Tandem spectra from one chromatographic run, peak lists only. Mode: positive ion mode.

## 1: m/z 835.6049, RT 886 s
207.9234 = 2704 / 509.4345 = 3389 / 524.4753 = 6804 / 528.8208 = 2886 / 550.3558 = 7833 / 551.3285 = 7360 / 628.3718 = 3385 / 650.6905 = 2220 /
654.6274 = 3631 / 694.5848 = 7410 / 748.4192 = 9999 / 775.4183 = 3773 / 776.5110 = 2663 / 787.5888 = 2434

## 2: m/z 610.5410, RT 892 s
221.1319 = 715 / 267.1381 = 541 / 281.1084 = 604 / 283.2820 = 927 / 311.1904 = 984 / 313.2259 = 6318 / 327.1019 = 423 / 337.1872 = 3227 /
354.3339 = 558 / 355.0125 = 9999 / 371.1205 = 434 / 575.3677 = 3386 / 592.5363 = 3095 / 593.4556 = 1699

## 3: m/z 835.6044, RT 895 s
311.2633 = 1539 / 506.4314 = 2723 / 507.3037 = 2296 / 524.4325 = 3873 / 525.4579 = 1363 / 550.4737 = 3489 / 551.3435 = 3968 / 552.2720 = 2064 /
650.4883 = 3081 / 748.3781 = 6374 / 775.4457 = 7560 / 776.3875 = 9999 / 793.6517 = 1793 / 817.3607 = 2712

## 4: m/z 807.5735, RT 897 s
184.0173 = 6889 / 185.1279 = 771 / 427.7757 = 213 / 495.8389 = 395 / 525.2761 = 262 / 545.3990 = 232 / 623.5345 = 451 / 624.5350 = 1268 /
626.8693 = 180 / 644.3198 = 191 / 663.5504 = 354 / 720.6843 = 222 / 747.2692 = 616 / 748.3116 = 9999

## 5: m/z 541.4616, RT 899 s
159.1091 = 1442 / 161.0544 = 792 / 173.0671 = 1110 / 175.1794 = 2131 / 177.1598 = 883 / 197.0912 = 947 / 201.0115 = 1374 / 211.1902 = 1521 /
215.0881 = 9213 / 227.0957 = 777 / 267.1520 = 9999 / 285.1443 = 7812 / 303.3527 = 955 / 523.3122 = 3064

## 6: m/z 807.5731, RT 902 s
184.0912 = 4638 / 400.4546 = 124 / 469.2787 = 816 / 523.4041 = 384 / 530.4565 = 428 / 551.5455 = 128 / 552.1422 = 655 / 624.5074 = 839 /
627.8119 = 640 / 652.5941 = 302 / 684.4183 = 442 / 747.4159 = 1588 / 748.4774 = 9999 / 779.9091 = 162

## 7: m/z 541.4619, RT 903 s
175.1732 = 1171 / 177.0397 = 737 / 185.1793 = 835 / 187.1551 = 1229 / 197.0793 = 1379 / 201.2173 = 825 / 211.1614 = 2127 / 215.0998 = 7538 /
225.1396 = 1071 / 243.1968 = 1262 / 267.1242 = 9999 / 285.1934 = 6122 / 303.0182 = 867 / 523.3334 = 2469

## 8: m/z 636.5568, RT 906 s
307.2578 = 327 / 309.2381 = 390 / 337.3417 = 3271 / 339.2845 = 3371 / 377.2637 = 350 / 458.6803 = 347 / 464.6726 = 269 / 492.5347 = 357 /
576.9933 = 356 / 601.5666 = 9638 / 604.5907 = 269 / 617.4767 = 420 / 618.5399 = 1487 / 619.5254 = 9999

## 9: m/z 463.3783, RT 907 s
120.9740 = 2810 / 126.9473 = 3855 / 132.9729 = 1921 / 135.0107 = 2088 / 149.0057 = 2741 / 161.0341 = 1997 / 163.0441 = 2871 / 175.0445 = 2639 /
189.0481 = 1813 / 201.0470 = 2639 / 245.1351 = 3693 / 263.1346 = 9091 / 319.1797 = 9999 / 389.3186 = 1988

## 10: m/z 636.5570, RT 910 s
184.0809 = 1236 / 264.3155 = 351 / 282.3180 = 282 / 307.2113 = 661 / 309.2509 = 580 / 310.1883 = 539 / 337.2731 = 3259 / 339.3718 = 2141 /
380.1683 = 474 / 389.0439 = 306 / 601.4559 = 9999 / 617.6588 = 1020 / 618.4994 = 1581 / 619.5305 = 8144

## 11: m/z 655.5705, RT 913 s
201.1864 = 727 / 327.2188 = 1982 / 328.1572 = 1501 / 329.2029 = 802 / 349.2151 = 2524 / 369.4419 = 3071 / 371.3551 = 654 / 465.3983 = 1625 /
483.5021 = 835 / 489.4126 = 1687 / 493.3347 = 2359 / 509.2828 = 1745 / 510.2946 = 6240 / 511.2609 = 9999

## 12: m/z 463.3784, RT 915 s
108.9735 = 1795 / 120.9681 = 3076 / 126.9426 = 4455 / 132.9915 = 1936 / 134.9855 = 2381 / 149.0563 = 2549 / 161.0171 = 2517 / 163.0265 = 2522 /
175.0636 = 2785 / 201.0620 = 2680 / 245.1566 = 4045 / 263.1159 = 9901 / 319.1992 = 9999 / 389.3114 = 1957

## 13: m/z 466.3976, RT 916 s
108.9345 = 1651 / 120.9759 = 2174 / 126.9473 = 5258 / 128.0719 = 1371 / 134.9807 = 2583 / 135.9846 = 1090 / 149.0109 = 1728 / 247.1504 = 2207 /
248.1885 = 2510 / 265.2072 = 9169 / 266.1978 = 9999 / 321.2549 = 876 / 322.2172 = 1091 / 392.3298 = 1027

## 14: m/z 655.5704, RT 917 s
327.3146 = 811 / 328.2737 = 853 / 329.3402 = 743 / 341.3887 = 873 / 349.2494 = 1293 / 369.3573 = 3750 / 465.4332 = 1199 / 489.4748 = 1846 /
492.4226 = 656 / 493.4586 = 1545 / 494.2776 = 812 / 509.3824 = 1278 / 510.2928 = 4978 / 511.3534 = 9999

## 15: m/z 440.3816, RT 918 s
108.9781 = 4675 / 109.9522 = 1149 / 110.9781 = 556 / 122.9838 = 2680 / 123.9849 = 602 / 125.0261 = 850 / 126.9402 = 9999 / 127.9610 = 1853 /
136.9889 = 1639 / 150.9842 = 809 / 165.0433 = 594 / 221.1492 = 901 / 239.0310 = 6201 / 240.0745 = 3278

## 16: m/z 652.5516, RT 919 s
171.0716 = 191 / 201.1485 = 213 / 245.2706 = 211 / 263.2061 = 729 / 327.1404 = 987 / 341.2686 = 1062 / 342.3559 = 269 / 355.2303 = 5859 /
463.3166 = 7031 / 490.3647 = 509 / 491.3312 = 9999 / 617.6062 = 233 / 634.4244 = 561 / 635.3784 = 760

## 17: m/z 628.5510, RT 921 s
269.1537 = 174 / 327.2109 = 1577 / 328.2361 = 1659 / 329.1961 = 301 / 341.2849 = 2927 / 342.2614 = 594 / 355.2816 = 105 / 438.3355 = 107 /
465.3596 = 3176 / 466.3421 = 9999 / 467.3409 = 2462 / 610.3265 = 1372 / 611.3182 = 359

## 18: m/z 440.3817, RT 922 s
108.9812 = 4592 / 109.9955 = 1255 / 111.1234 = 594 / 123.0249 = 2956 / 123.9995 = 1145 / 125.0845 = 663 / 126.9643 = 9999 / 127.9693 = 3293 /
137.0224 = 1321 / 138.0340 = 684 / 150.9852 = 1072 / 221.1451 = 834 / 239.0742 = 5292 / 240.0755 = 4555

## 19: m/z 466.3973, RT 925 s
108.9673 = 1531 / 120.9701 = 1496 / 126.9445 = 4450 / 128.0214 = 1005 / 135.0236 = 2336 / 149.0371 = 1366 / 151.0003 = 773 / 163.0389 = 752 /
247.2032 = 2466 / 248.1678 = 1736 / 265.1748 = 9999 / 266.1939 = 6279 / 321.2133 = 875 / 392.3408 = 854

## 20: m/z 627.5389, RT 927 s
327.2049 = 2522 / 328.1886 = 405 / 341.2670 = 573 / 465.3418 = 9999 / 466.3392 = 2727 / 609.3311 = 898 / 610.3410 = 373

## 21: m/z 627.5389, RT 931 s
327.2020 = 2490 / 328.2285 = 294 / 341.2834 = 421 / 465.3456 = 9999 / 466.3331 = 1870 / 609.3499 = 1131 / 610.3989 = 203

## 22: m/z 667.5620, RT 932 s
283.3166 = 1950 / 293.0801 = 3039 / 311.3360 = 9999 / 312.2353 = 3303 / 327.2783 = 7817 / 339.1937 = 6440 / 355.3325 = 1913 / 359.3884 = 1940 /
383.2882 = 9682 / 385.3199 = 3586 / 439.3959 = 6952 / 575.5872 = 1863 / 649.3090 = 6332 / 649.8116 = 3230

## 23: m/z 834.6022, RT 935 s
208.0641 = 360 / 478.2479 = 320 / 524.3400 = 994 / 550.3922 = 980 / 650.4626 = 878 / 651.2410 = 332 / 693.4732 = 2632 / 736.6043 = 293 /
747.4637 = 1903 / 774.3060 = 9999 / 774.8816 = 1252 / 775.4071 = 2318 / 815.6992 = 304 / 816.7371 = 296

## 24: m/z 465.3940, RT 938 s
108.9773 = 1256 / 120.9447 = 1296 / 122.9311 = 484 / 126.9634 = 3410 / 134.9808 = 1926 / 149.0310 = 1276 / 151.0003 = 609 / 163.0065 = 770 /
165.0481 = 510 / 201.0343 = 595 / 247.1715 = 2724 / 265.1501 = 9999 / 321.2081 = 998 / 391.2840 = 837

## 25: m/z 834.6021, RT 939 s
506.3517 = 432 / 524.3337 = 930 / 550.3482 = 856 / 551.4944 = 250 / 649.3648 = 321 / 650.4710 = 1510 / 651.4153 = 752 / 679.3577 = 269 /
693.5026 = 1639 / 747.4450 = 2135 / 773.5258 = 539 / 774.3994 = 9999 / 775.3846 = 3091 / 817.6136 = 157

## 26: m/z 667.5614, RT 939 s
283.2916 = 1128 / 293.3048 = 2119 / 311.2655 = 5488 / 327.1127 = 6279 / 329.3321 = 1982 / 339.2643 = 5019 / 361.2974 = 1462 / 363.2310 = 1498 /
383.3002 = 9999 / 385.3804 = 2248 / 439.4185 = 2414 / 621.4666 = 1554 / 648.5430 = 1637 / 649.4717 = 3708

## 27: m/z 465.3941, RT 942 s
108.9252 = 1143 / 120.9545 = 1262 / 122.9918 = 591 / 126.9484 = 3379 / 134.9935 = 1782 / 149.0400 = 1197 / 151.0293 = 579 / 163.0531 = 720 /
165.0463 = 511 / 201.0405 = 709 / 247.1672 = 2335 / 265.1938 = 9999 / 321.2419 = 1013 / 391.2787 = 821

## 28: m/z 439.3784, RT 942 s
109.0509 = 4689 / 111.0559 = 471 / 122.9802 = 2851 / 125.0800 = 721 / 126.9458 = 9999 / 137.0070 = 1810 / 139.0590 = 460 / 150.9972 = 1056 /
165.0318 = 762 / 221.2378 = 989 / 239.0716 = 7587 / 257.1536 = 182 / 295.2305 = 317 / 313.2515 = 294

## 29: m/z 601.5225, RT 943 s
245.2404 = 246 / 263.1367 = 442 / 265.1710 = 481 / 313.2095 = 205 / 319.1991 = 617 / 327.1945 = 3205 / 328.2274 = 2353 / 337.2916 = 173 /
339.2202 = 487 / 439.3648 = 7675 / 440.3287 = 9999 / 509.5292 = 193 / 527.5483 = 339 / 545.4481 = 260

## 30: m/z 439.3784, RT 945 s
108.9748 = 5151 / 110.9464 = 675 / 122.9760 = 3330 / 125.0696 = 945 / 126.9292 = 9999 / 136.9984 = 1805 / 139.0440 = 331 / 150.9949 = 1220 /
165.0336 = 805 / 179.1612 = 235 / 221.0994 = 1219 / 238.2002 = 360 / 239.0287 = 8319 / 295.3083 = 270

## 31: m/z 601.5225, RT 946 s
163.1614 = 189 / 245.2808 = 215 / 263.2206 = 514 / 265.2568 = 521 / 319.1989 = 833 / 327.2093 = 2815 / 328.2093 = 2427 / 337.3036 = 202 /
339.2569 = 638 / 439.3727 = 5629 / 440.3278 = 9999 / 509.5618 = 254 / 527.4665 = 503 / 545.4427 = 341

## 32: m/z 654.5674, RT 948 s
263.0837 = 685 / 327.1967 = 1163 / 355.1746 = 6132 / 356.2121 = 4836 / 357.2559 = 1045 / 463.3390 = 2639 / 464.3706 = 7372 / 465.3607 = 6723 /
491.3567 = 2494 / 492.3742 = 9999 / 493.3389 = 8354 / 509.2736 = 1778 / 636.4382 = 1052 / 637.4006 = 1061

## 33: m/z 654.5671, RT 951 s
327.1497 = 1495 / 328.1259 = 741 / 355.2524 = 6454 / 356.2320 = 4191 / 357.3167 = 856 / 463.3492 = 1910 / 464.3636 = 6835 / 465.3383 = 8525 /
491.3339 = 2453 / 492.3564 = 7748 / 493.3818 = 9999 / 509.2485 = 1478 / 636.4021 = 779 / 637.4038 = 1545

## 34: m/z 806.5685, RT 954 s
183.9091 = 364 / 280.2727 = 273 / 367.2727 = 266 / 623.4495 = 1286 / 626.4932 = 871 / 644.6364 = 300 / 727.2728 = 300 / 747.4690 = 9999 /
771.3636 = 393

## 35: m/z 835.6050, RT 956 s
506.5613 = 539 / 507.4218 = 588 / 525.5026 = 1495 / 550.2245 = 814 / 568.2544 = 539 / 650.4847 = 1667 / 651.1302 = 977 / 652.4986 = 1812 /
673.2311 = 599 / 694.4279 = 2403 / 748.5303 = 6543 / 774.4229 = 1969 / 775.3160 = 9230 / 776.4433 = 9999

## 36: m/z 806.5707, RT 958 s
184.0590 = 3581 / 293.2208 = 785 / 623.3594 = 4243 / 626.8636 = 1355 / 644.0909 = 350 / 644.7642 = 1134 / 747.4321 = 9999 / 763.2647 = 1930 /
789.5048 = 1438

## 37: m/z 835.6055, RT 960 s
524.2160 = 649 / 524.7433 = 677 / 551.3710 = 683 / 650.6202 = 1399 / 651.3599 = 1197 / 652.6658 = 1625 / 694.3847 = 8119 / 737.5087 = 942 /
747.4982 = 1191 / 748.5795 = 6835 / 774.3658 = 1521 / 775.3608 = 6215 / 776.4261 = 9999 / 835.6170 = 2194

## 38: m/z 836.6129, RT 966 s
234.0900 = 717 / 484.3403 = 774 / 506.4360 = 571 / 507.3611 = 769 / 552.3834 = 2010 / 651.4457 = 9999 / 656.4501 = 578 / 694.6450 = 2690 /
695.5551 = 1521 / 738.6970 = 1560 / 749.2637 = 1828 / 776.4493 = 3542 / 777.4533 = 3559 / 817.6502 = 573

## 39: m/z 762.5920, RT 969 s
183.9666 = 9999 / 184.9701 = 2866 / 186.0930 = 1028 / 283.0812 = 141 / 505.4954 = 106 / 506.4463 = 167

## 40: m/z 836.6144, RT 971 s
507.4939 = 468 / 524.5438 = 676 / 552.3873 = 1671 / 580.4352 = 456 / 604.6769 = 468 / 651.0712 = 1366 / 651.5988 = 9999 / 694.5575 = 2197 /
695.4364 = 2497 / 738.6854 = 1095 / 749.5270 = 751 / 775.3000 = 524 / 776.3975 = 2064 / 777.3685 = 2602

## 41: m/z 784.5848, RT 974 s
183.9836 = 9999 / 186.1755 = 615 / 265.1824 = 617 / 334.9880 = 875 / 436.2308 = 422 / 588.9521 = 363 / 601.6393 = 2297 / 602.4066 = 358 /
603.6295 = 997 / 604.7122 = 1965 / 606.7903 = 1066 / 622.7155 = 2236 / 725.2687 = 6591 / 725.8571 = 464

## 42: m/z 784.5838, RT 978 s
184.0250 = 9999 / 445.5026 = 636 / 502.3557 = 973 / 518.4106 = 2524 / 599.6215 = 1642 / 601.4525 = 1247 / 602.5569 = 864 / 603.4347 = 1069 /
604.6594 = 1297 / 622.1619 = 1244 / 716.8058 = 960 / 724.2680 = 2070 / 725.4954 = 4711 / 766.2698 = 892

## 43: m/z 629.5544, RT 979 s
262.1779 = 1612 / 264.1894 = 3781 / 327.2158 = 2881 / 328.2924 = 1575 / 341.2500 = 3164 / 342.2140 = 2925 / 343.2242 = 1272 / 349.1494 = 1620 /
439.4696 = 1376 / 463.3198 = 1893 / 467.3258 = 7070 / 468.3514 = 9999 / 485.2731 = 9008 / 610.5973 = 2001

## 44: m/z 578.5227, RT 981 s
135.0042 = 1069 / 149.0391 = 1125 / 151.0033 = 928 / 165.0013 = 790 / 239.0536 = 3078 / 240.0535 = 819 / 247.1853 = 2459 / 248.1709 = 997 /
265.1716 = 9999 / 266.1607 = 3120 / 313.1862 = 2717 / 314.2354 = 1122 / 321.2102 = 1439 / 503.3787 = 685

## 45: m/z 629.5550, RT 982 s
262.1557 = 1125 / 264.2193 = 3469 / 265.2050 = 1165 / 327.1621 = 3796 / 328.3409 = 1426 / 341.2491 = 2839 / 342.3539 = 2573 / 355.1686 = 1062 /
439.3918 = 1171 / 440.2600 = 1400 / 463.4504 = 1659 / 467.3160 = 8266 / 468.3190 = 9999 / 485.3247 = 4941

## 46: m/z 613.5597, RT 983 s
231.0366 = 558 / 264.2521 = 9999 / 301.1354 = 379 / 313.2316 = 873 / 327.3060 = 8134 / 356.0063 = 905 / 356.9923 = 941 / 358.0022 = 1089 /
395.3211 = 505 / 452.6758 = 421 / 539.2396 = 495 / 552.6931 = 579 / 579.8566 = 464 / 595.6423 = 2849

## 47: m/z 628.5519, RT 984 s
262.2666 = 177 / 264.2420 = 466 / 269.1297 = 218 / 327.1893 = 2168 / 328.1568 = 322 / 341.2868 = 2383 / 342.2107 = 682 / 355.1858 = 857 /
439.2910 = 1047 / 465.2922 = 488 / 466.3770 = 1881 / 467.3119 = 9999 / 610.4171 = 371 / 611.4402 = 120

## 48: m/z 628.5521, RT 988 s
262.1243 = 181 / 264.2217 = 563 / 269.1877 = 158 / 327.1803 = 2281 / 328.2635 = 341 / 341.2875 = 1631 / 342.2664 = 641 / 355.1952 = 823 /
439.3256 = 1206 / 465.3644 = 390 / 466.3703 = 1670 / 467.3219 = 9999 / 610.4064 = 275 / 611.4482 = 145

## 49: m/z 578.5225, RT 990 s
135.0048 = 1118 / 149.0060 = 1279 / 151.0563 = 1108 / 163.0465 = 769 / 239.0759 = 2715 / 247.1503 = 2861 / 248.1592 = 909 / 265.1649 = 9999 /
266.2053 = 2971 / 313.2263 = 2414 / 314.2183 = 830 / 321.2250 = 1523 / 503.3955 = 984 / 504.4872 = 948

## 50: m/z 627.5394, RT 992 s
203.1661 = 170 / 241.1632 = 105 / 269.1963 = 295 / 287.2764 = 172 / 327.2000 = 2368 / 328.2025 = 1579 / 339.3740 = 217 / 341.2618 = 8222 /
395.4043 = 130 / 465.3871 = 7148 / 466.3382 = 9999 / 609.4446 = 674 / 610.3610 = 1089

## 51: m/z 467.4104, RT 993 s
108.9635 = 3752 / 110.9671 = 1545 / 122.9912 = 3120 / 126.9442 = 9999 / 137.0271 = 2563 / 150.9831 = 1472 / 154.9841 = 2228 / 165.0188 = 1297 /
238.9961 = 1291 / 248.1927 = 1286 / 249.2372 = 1504 / 265.1921 = 3247 / 266.2509 = 5405 / 267.1444 = 5869

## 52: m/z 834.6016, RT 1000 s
295.3603 = 331 / 524.2123 = 407 / 550.2617 = 317 / 555.4749 = 351 / 650.7325 = 1396 / 651.6432 = 1422 / 654.5322 = 976 / 671.6924 = 390 /
672.5997 = 946 / 693.5403 = 1642 / 747.5511 = 2033 / 774.3957 = 3292 / 775.3986 = 9999 / 817.0630 = 388

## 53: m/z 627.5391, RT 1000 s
203.2294 = 301 / 213.1121 = 227 / 241.1803 = 418 / 269.1345 = 804 / 287.2844 = 275 / 327.2642 = 801 / 328.1617 = 814 / 341.2628 = 9999 /
343.1964 = 362 / 465.3886 = 2744 / 466.2965 = 2571 / 507.5498 = 365 / 571.3839 = 192 / 609.3925 = 446

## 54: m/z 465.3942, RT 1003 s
108.9521 = 1057 / 120.9858 = 1266 / 122.9891 = 509 / 126.9555 = 3396 / 134.9781 = 1927 / 148.9939 = 1235 / 150.9939 = 576 / 163.0336 = 733 /
165.0016 = 471 / 201.0364 = 569 / 247.1531 = 2407 / 265.1775 = 9999 / 321.2161 = 933 / 391.2723 = 821

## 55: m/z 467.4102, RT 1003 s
108.9656 = 3830 / 110.9831 = 1634 / 122.9574 = 3213 / 126.9623 = 9999 / 136.9930 = 2262 / 150.9980 = 1581 / 154.9374 = 2322 / 165.0180 = 912 /
239.0161 = 982 / 248.1968 = 1102 / 249.1812 = 1577 / 265.1877 = 1886 / 266.2197 = 3571 / 267.1306 = 4980

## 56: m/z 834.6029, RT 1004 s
234.1944 = 318 / 485.3889 = 914 / 524.3438 = 423 / 577.5624 = 588 / 651.5172 = 1034 / 653.8160 = 560 / 654.6562 = 404 / 671.5558 = 769 /
693.5488 = 976 / 747.4761 = 1744 / 774.4683 = 2606 / 775.3456 = 9999 / 790.3540 = 321 / 816.9117 = 481

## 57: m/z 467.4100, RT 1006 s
108.9596 = 3772 / 110.9942 = 1539 / 122.9770 = 2981 / 126.9661 = 9999 / 136.9937 = 2248 / 150.9766 = 1340 / 154.9751 = 1986 / 165.0060 = 1114 /
239.0516 = 1079 / 248.2250 = 950 / 249.1404 = 1639 / 265.1858 = 2329 / 266.2508 = 4226 / 267.1193 = 5537

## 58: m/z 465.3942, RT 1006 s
108.9281 = 1219 / 120.9883 = 1478 / 123.0673 = 503 / 126.9391 = 3264 / 134.9904 = 1878 / 149.0258 = 1197 / 150.9914 = 600 / 163.0485 = 764 /
165.0684 = 515 / 201.0314 = 682 / 247.1596 = 2595 / 265.1779 = 9999 / 321.2236 = 1083 / 391.2730 = 773

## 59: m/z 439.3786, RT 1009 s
108.9871 = 4694 / 111.0499 = 663 / 122.9799 = 3044 / 125.0731 = 1014 / 126.9488 = 9999 / 136.9995 = 1653 / 138.9631 = 496 / 150.9893 = 945 /
165.1094 = 777 / 221.1264 = 996 / 237.2073 = 279 / 238.2873 = 554 / 239.0223 = 7660 / 295.2614 = 256

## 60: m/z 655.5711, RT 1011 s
327.1982 = 1117 / 328.3146 = 377 / 355.2039 = 5185 / 356.1985 = 2486 / 369.3184 = 442 / 383.3115 = 407 / 465.3250 = 9272 / 466.3099 = 6347 /
493.3318 = 9833 / 494.3422 = 9999 / 511.3998 = 709 / 636.6136 = 657 / 637.3513 = 2112 / 638.4133 = 2156

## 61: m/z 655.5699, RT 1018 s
327.1945 = 1180 / 328.2090 = 363 / 355.1863 = 4572 / 356.2035 = 1911 / 369.2610 = 375 / 383.3019 = 275 / 437.3283 = 369 / 465.3367 = 9403 /
466.3143 = 5078 / 493.4062 = 9999 / 494.3893 = 6210 / 636.6015 = 230 / 637.4546 = 1766 / 638.4027 = 1295

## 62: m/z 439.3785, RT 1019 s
108.9490 = 5424 / 110.9842 = 562 / 122.9464 = 3579 / 125.0709 = 973 / 126.9224 = 9999 / 136.9963 = 1914 / 139.0617 = 281 / 150.9984 = 1162 /
165.0437 = 773 / 221.0989 = 799 / 239.1026 = 6547 / 257.3011 = 203 / 295.3259 = 271 / 313.2527 = 207

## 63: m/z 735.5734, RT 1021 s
183.9874 = 9999 / 185.0776 = 1843 / 431.5048 = 143 / 437.4280 = 204 / 438.3809 = 268 / 440.4695 = 201 / 463.3128 = 427 / 464.3621 = 561 /
509.3538 = 245 / 573.4410 = 522 / 574.5364 = 1377 / 591.4759 = 385 / 700.5631 = 177 / 718.4456 = 1234

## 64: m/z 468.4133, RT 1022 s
108.9690 = 3574 / 109.9598 = 1329 / 111.0889 = 1512 / 122.9569 = 3091 / 126.9407 = 9999 / 128.0325 = 2788 / 136.9921 = 2330 / 138.1010 = 953 /
151.0199 = 1327 / 154.9912 = 1678 / 249.1519 = 790 / 250.2200 = 911 / 267.1361 = 4711 / 268.2055 = 3430

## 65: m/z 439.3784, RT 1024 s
108.9597 = 4792 / 111.0592 = 760 / 122.9916 = 2717 / 125.0458 = 821 / 126.9387 = 9999 / 136.9870 = 1438 / 139.0403 = 293 / 151.0206 = 1065 /
164.9981 = 746 / 221.0558 = 1114 / 237.2097 = 467 / 238.2195 = 802 / 239.0679 = 8036 / 295.3582 = 296

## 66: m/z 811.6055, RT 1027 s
184.0021 = 9999 / 184.9600 = 1405 / 264.2478 = 258 / 465.3865 = 867 / 466.4207 = 384 / 507.1526 = 320 / 526.3389 = 278 / 630.4417 = 2198 /
631.6241 = 1209 / 648.3773 = 516 / 649.3979 = 962 / 751.3425 = 233 / 752.5462 = 788 / 792.7394 = 223

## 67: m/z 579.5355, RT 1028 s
136.9919 = 2715 / 151.0075 = 2624 / 165.0120 = 1787 / 221.1787 = 1517 / 239.0561 = 9999 / 240.0930 = 1549 / 249.0863 = 2108 / 253.0406 = 1686 /
265.2130 = 3427 / 266.1972 = 4577 / 267.2057 = 7524 / 313.2593 = 1258 / 322.3202 = 1231 / 323.3519 = 1357

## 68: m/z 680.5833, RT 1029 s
263.1691 = 694 / 355.1993 = 433 / 383.2310 = 7929 / 407.2328 = 410 / 409.2881 = 1062 / 437.3105 = 2152 / 439.3078 = 1118 / 463.3098 = 7675 /
465.3664 = 507 / 491.3022 = 3010 / 519.3848 = 9999 / 661.5244 = 583 / 662.5757 = 466 / 663.3878 = 1218

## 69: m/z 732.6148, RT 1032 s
184.1272 = 6982 / 200.9895 = 487 / 261.2313 = 449 / 288.9574 = 419 / 394.3751 = 651 / 411.2999 = 1424 / 435.3888 = 770 / 437.4428 = 3015 /
461.3081 = 2617 / 463.3628 = 1756 / 497.3490 = 466 / 571.4214 = 5063 / 714.3611 = 481 / 715.4288 = 9999

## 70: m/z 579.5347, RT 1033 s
137.0330 = 2693 / 151.0780 = 2612 / 165.0367 = 1588 / 221.2211 = 1437 / 239.0355 = 9999 / 247.1447 = 961 / 249.1752 = 1806 / 253.0939 = 1316 /
265.1809 = 2502 / 266.2033 = 4172 / 267.1163 = 6054 / 313.3342 = 1077 / 314.3655 = 1005 / 323.2878 = 1135

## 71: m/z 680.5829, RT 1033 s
263.1101 = 687 / 355.2000 = 553 / 383.2658 = 7157 / 409.2675 = 1085 / 411.3541 = 343 / 437.2919 = 1918 / 439.3029 = 1074 / 463.3147 = 7802 /
465.3616 = 569 / 491.3830 = 2563 / 519.3499 = 9999 / 661.6186 = 767 / 662.6767 = 677 / 663.3685 = 1206

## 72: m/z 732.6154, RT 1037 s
183.9837 = 2778 / 201.2217 = 647 / 243.2488 = 655 / 287.2206 = 1022 / 411.2386 = 3759 / 435.4577 = 499 / 437.3508 = 3488 / 459.3678 = 549 /
461.5269 = 1900 / 463.3691 = 1662 / 571.4741 = 4553 / 697.4514 = 1163 / 715.3747 = 9999 / 715.9376 = 435

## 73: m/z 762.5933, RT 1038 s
183.9710 = 9999 / 184.9576 = 2810 / 185.9450 = 920 / 283.2725 = 268 / 311.2979 = 146 / 440.2953 = 257 / 441.3442 = 174 / 464.3227 = 260 /
465.3288 = 197 / 534.3336 = 243 / 600.5138 = 181 / 601.5441 = 525 / 618.4808 = 427 / 745.5153 = 1415

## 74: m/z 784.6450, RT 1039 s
184.0412 = 3711 / 201.1815 = 666 / 269.2859 = 981 / 287.2025 = 576 / 293.0994 = 1836 / 311.1740 = 2167 / 439.3263 = 9999 / 463.2768 = 5595 /
465.3957 = 704 / 487.2658 = 596 / 511.4072 = 1357 / 623.3328 = 3532 / 749.6751 = 636 / 767.4290 = 4401

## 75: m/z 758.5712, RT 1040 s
183.9354 = 9999 / 201.1148 = 178 / 268.9923 = 186 / 287.1999 = 513 / 437.2876 = 1488 / 439.4730 = 353 / 461.3320 = 550 / 463.4258 = 581 /
485.3283 = 226 / 501.4138 = 380 / 597.4155 = 2351 / 723.3796 = 623 / 740.6609 = 172 / 741.5071 = 5043

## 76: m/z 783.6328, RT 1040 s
311.3723 = 2780 / 437.4124 = 1562 / 438.4072 = 3027 / 464.5456 = 995 / 527.2639 = 1474 / 591.5892 = 796 / 603.4301 = 1471 / 606.0023 = 1678 /
614.4537 = 970 / 621.0969 = 1577 / 698.3612 = 919 / 724.4233 = 9999 / 748.5240 = 1330 / 766.3956 = 3503

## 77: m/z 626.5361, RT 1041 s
221.1818 = 491 / 264.9642 = 1130 / 269.2709 = 1886 / 299.0000 = 568 / 302.3203 = 1306 / 327.3244 = 2395 / 333.2727 = 457 / 340.1830 = 2229 /
465.3456 = 9999 / 500.4546 = 542 / 534.9091 = 459 / 551.5455 = 690 / 607.6708 = 9286 / 608.5643 = 4880

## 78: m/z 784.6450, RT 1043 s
184.0575 = 4733 / 269.2683 = 738 / 287.2736 = 830 / 293.1977 = 1808 / 311.2087 = 1924 / 439.4084 = 9999 / 462.7719 = 713 / 463.4137 = 3823 /
465.3226 = 1356 / 487.5515 = 699 / 511.2216 = 1255 / 513.5177 = 909 / 623.3979 = 4035 / 767.5149 = 6274

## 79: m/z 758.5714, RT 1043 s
183.9975 = 9999 / 287.2306 = 230 / 412.4570 = 159 / 437.3079 = 518 / 439.1629 = 232 / 461.2867 = 517 / 463.3780 = 870 / 487.4816 = 315 /
496.2557 = 159 / 561.6638 = 229 / 597.3853 = 1207 / 631.6957 = 184 / 723.4931 = 490 / 741.5093 = 3877

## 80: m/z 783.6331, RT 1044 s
184.0678 = 2379 / 437.3182 = 6796 / 438.3219 = 9999 / 461.2905 = 1816 / 462.4926 = 1650 / 464.4448 = 4243 / 511.4042 = 1055 / 512.4633 = 1662 /
603.5718 = 2571 / 621.4243 = 2240 / 622.2353 = 2744 / 723.8295 = 2041 / 724.4171 = 4902 / 766.5083 = 6430

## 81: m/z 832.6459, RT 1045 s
201.0365 = 1382 / 267.0323 = 495 / 269.1854 = 743 / 281.0537 = 693 / 283.2705 = 460 / 293.2809 = 576 / 311.3073 = 712 / 354.9676 = 1576 /
487.3287 = 5439 / 511.2944 = 5200 / 649.4537 = 1300 / 671.4058 = 1412 / 773.3564 = 9999 / 815.6118 = 2910

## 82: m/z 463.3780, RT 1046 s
120.9418 = 2883 / 126.9428 = 4306 / 132.9684 = 1811 / 135.0053 = 2284 / 147.0120 = 1661 / 149.0294 = 2519 / 161.0391 = 2517 / 163.0412 = 3032 /
175.0666 = 2903 / 201.0652 = 3044 / 245.1381 = 3847 / 263.1591 = 9398 / 319.2112 = 9999 / 389.3118 = 1697

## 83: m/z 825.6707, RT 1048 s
264.3205 = 1488 / 552.4715 = 2210 / 569.4614 = 8339 / 597.7188 = 3845 / 599.8068 = 2741 / 652.4202 = 1571 / 656.4697 = 3786 / 663.4534 = 3637 /
684.7186 = 9999 / 757.6110 = 4436 / 766.4653 = 8730 / 807.2278 = 2270 / 807.7402 = 3086 / 808.5430 = 3037

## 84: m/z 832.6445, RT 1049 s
201.1871 = 1154 / 267.1404 = 621 / 269.2744 = 602 / 281.1096 = 666 / 287.1295 = 471 / 293.2716 = 404 / 311.2589 = 682 / 354.9630 = 2160 /
487.3039 = 4221 / 511.3306 = 5043 / 649.4498 = 1273 / 671.4044 = 1361 / 773.4190 = 9999 / 815.6565 = 2025

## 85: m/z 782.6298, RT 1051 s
183.9187 = 3552 / 293.1742 = 1167 / 311.1753 = 1794 / 437.2688 = 5986 / 452.3157 = 405 / 461.3412 = 641 / 463.3789 = 935 / 599.5670 = 1539 /
602.3929 = 1040 / 620.4504 = 423 / 621.4468 = 1482 / 689.4142 = 491 / 723.3958 = 9999 / 765.4160 = 2734

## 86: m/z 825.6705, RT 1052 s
184.0545 = 2444 / 489.2839 = 1448 / 543.4813 = 1947 / 569.4662 = 9999 / 644.6463 = 3459 / 651.3652 = 1097 / 663.4477 = 1401 / 684.6456 = 6288 /
740.3672 = 1100 / 757.5890 = 3361 / 766.5088 = 6347 / 779.6721 = 2218 / 782.4717 = 1529 / 807.7256 = 5263

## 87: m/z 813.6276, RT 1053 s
183.9791 = 9999 / 185.0571 = 1240 / 186.0212 = 341 / 351.2300 = 433 / 466.3621 = 484 / 467.4497 = 276 / 485.3701 = 1988 / 509.2764 = 2207 /
533.3173 = 1918 / 628.3291 = 296 / 632.4460 = 509 / 650.4589 = 468 / 669.4236 = 4050 / 795.6938 = 441

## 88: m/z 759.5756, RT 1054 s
183.9806 = 9999 / 185.0184 = 2107 / 280.8654 = 435 / 287.1807 = 586 / 376.6767 = 431 / 438.2199 = 732 / 463.5060 = 522 / 503.4965 = 884 /
597.9185 = 552 / 598.5900 = 1656 / 615.7762 = 1721 / 630.5565 = 509 / 742.2977 = 1138 / 742.8198 = 1022

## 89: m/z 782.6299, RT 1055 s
184.1339 = 1410 / 264.2314 = 727 / 283.0860 = 517 / 311.1770 = 301 / 437.5309 = 1888 / 478.8516 = 166 / 506.3580 = 765 / 517.4085 = 976 /
599.4106 = 940 / 601.2154 = 1235 / 602.4210 = 593 / 723.4571 = 9999 / 765.4780 = 906

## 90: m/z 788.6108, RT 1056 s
183.9808 = 9999 / 185.0118 = 1902 / 186.0818 = 567 / 283.2605 = 192 / 351.1345 = 293 / 459.3404 = 605 / 460.3229 = 266 / 533.2990 = 1073 /
534.2824 = 760 / 603.5040 = 228 / 626.4328 = 226 / 643.4552 = 769 / 644.4304 = 849 / 771.5630 = 344

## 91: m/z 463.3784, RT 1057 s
108.9516 = 1966 / 120.9552 = 2920 / 126.9795 = 4855 / 132.9737 = 2209 / 134.9787 = 2636 / 149.0006 = 2636 / 161.0081 = 2680 / 163.0393 = 2739 /
175.0626 = 3413 / 200.9965 = 3344 / 245.1458 = 3999 / 263.1307 = 9599 / 319.1727 = 9999 / 389.3130 = 2159

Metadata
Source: Mus musculus
Mass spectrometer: LTQ-FT Thermo Scientific
Study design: Lipid droplets were isolated from hepatocytes of mice that were fed normal chow, fasted, or fed a high-fat diet. Lipidomic profiles of triacylglycerols and phospholipids were compared to see how nutritional stress changes the lipid droplet lipidome.
Sample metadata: material: hepatocyte lipid droplets; method: phospholipid positive mode LC-MS, FT-ICR; genotype: wild type; treatment: fed normal chow diet
Dataset: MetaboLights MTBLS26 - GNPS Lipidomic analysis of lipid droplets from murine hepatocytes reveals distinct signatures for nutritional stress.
